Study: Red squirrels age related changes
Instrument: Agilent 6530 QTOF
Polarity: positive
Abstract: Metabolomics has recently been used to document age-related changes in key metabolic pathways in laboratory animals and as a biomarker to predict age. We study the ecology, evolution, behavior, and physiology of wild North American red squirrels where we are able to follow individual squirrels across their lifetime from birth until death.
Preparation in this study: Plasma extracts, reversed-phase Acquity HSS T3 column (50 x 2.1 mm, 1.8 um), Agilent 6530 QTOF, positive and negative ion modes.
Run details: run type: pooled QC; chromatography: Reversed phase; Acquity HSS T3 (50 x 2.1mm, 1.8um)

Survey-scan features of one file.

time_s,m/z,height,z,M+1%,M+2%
1115,851.398,8.7e3,1,57,22
1115,419.210,5.5e3,1,29,-
1115,119.086,3.3e3,-,-,-
1115,521.172,3.3e3,1,35,-
1115,238.588,3.2e3,-,-,-
1116,261.185,8.1e3,1,22,-
1116,446.256,4.5e3,1,33,-
1116,491.137,3.5e3,1,32,-
1116,475.170,3.4e3,1,36,-
1116,227.083,3.2e3,2,33,-
1116,453.170,3.0e3,-,-,-
1116,535.261,2.4e3,-,-,-
1116,140.992,2.5e3,-,-,-
1117,337.202,7.2e3,1,24,-
1119,271.109,3.4e3,-,-,-
1120,116.986,4.5e3,-,-,-
1120,140.994,3.2e3,-,-,-
1120,456.331,3.0e3,1,39,-
1121,199.169,5.0e3,1,17,-
1121,239.162,4.3e3,-,-,-
1121,181.159,2.9e3,-,-,-
1123,552.258,4.8e3,1,38,-
1124,167.013,6.8e3,-,-,-
1124,343.224,3.1e3,-,-,-
1126,477.300,6.9e3,1,30,-
1126,357.190,4.3e3,-,-,-
1126,469.284,2.6e3,-,-,-
1127,237.150,1.3e4,-,-,-
1127,155.142,4.7e3,-,-,-
1127,492.273,3.8e3,1,35,-
1127,215.164,3.7e3,-,-,-
1127,697.305,3.0e3,1,41,-
1127,470.290,2.4e3,1,45,-
1127,277.179,6.4e3,1,20,-
1127,221.152,2.9e3,-,-,-
1130,251.165,4.4e3,1,16,-
1130,291.160,4.9e3,-,-,-
1131,296.220,2.8e3,-,-,-
1132,620.401,5.4e3,1,37,-
1132,351.216,4.3e3,-,-,-
1132,158.998,1.4e4,-,-,-
1132,357.204,4.7e3,1,25,-
1133,367.244,2.6e3,1,31,-
1134,198.185,4.5e3,-,-,-
1134,237.149,3.0e3,-,-,-
1134,220.167,2.8e3,-,-,-
1135,358.295,1.4e4,1,25,-
1135,184.988,8.4e3,-,-,-
1135,437.198,4.4e3,1,29,-
1135,371.217,2.4e3,1,29,-
1136,129.981,2.8e3,-,-,-
1136,371.221,2.8e3,-,-,-
1136,126.977,1.2e4,-,-,-
1139,355.246,4.6e3,1,21,-
1139,145.955,4.1e3,-,-,-
1140,323.220,5.8e3,-,-,-
1141,279.162,4.6e3,-,-,-
1141,353.230,4.3e3,1,24,-
1141,144.587,2.7e3,-,-,-
1141,209.190,1.3e4,1,16,-
1141,223.205,9.2e3,1,22,-
1142,135.117,8.0e3,-,-,-
1142,153.127,7.3e3,1,14,-
1142,477.299,5.9e3,1,31,-
1142,244.227,4.2e3,-,-,-
1142,140.993,3.8e3,-,-,-
1142,121.098,3.0e3,-,-,-
1142,311.155,2.9e3,-,-,-
1142,129.983,2.6e3,-,-,-
1144,253.179,2.8e3,-,-,-
1144,319.196,2.8e3,-,-,-
1144,143.032,2.5e3,-,-,-
1144,517.245,2.3e3,-,-,-
1145,519.328,7.1e3,1,32,-
1145,479.335,5.3e3,1,34,-
1146,437.214,2.6e3,1,30,-
1146,186.984,3.9e3,-,-,-
1146,140.962,2.3e3,-,-,-
1147,328.231,7.7e3,1,30,11
1147,265.178,5.3e3,1,21,-
1147,328.230,8.7e3,1,27,10
1147,357.204,3.6e3,-,-,-
1147,395.205,2.9e3,-,-,-
1147,200.024,2.7e3,-,-,-
1150,243.135,2.8e3,-,-,-
1151,370.296,5.0e3,-,-,-
1151,243.137,3.7e3,-,-,-
1152,343.296,1.0e4,1,25,-
1153,365.278,3.4e3,1,38,-
1155,265.175,3.6e3,-,-,-
1156,295.226,3.2e3,-,-,-
1157,209.190,1.2e4,1,19,-
1157,223.206,9.6e3,1,18,-
1157,135.117,7.3e3,-,-,-
1157,153.127,6.9e3,-,-,-
1157,353.230,6.8e3,1,23,-
1157,244.227,3.7e3,-,-,-
1157,311.155,2.8e3,-,-,-
1157,223.204,8.6e3,1,21,-
1157,373.230,2.4e3,-,-,-
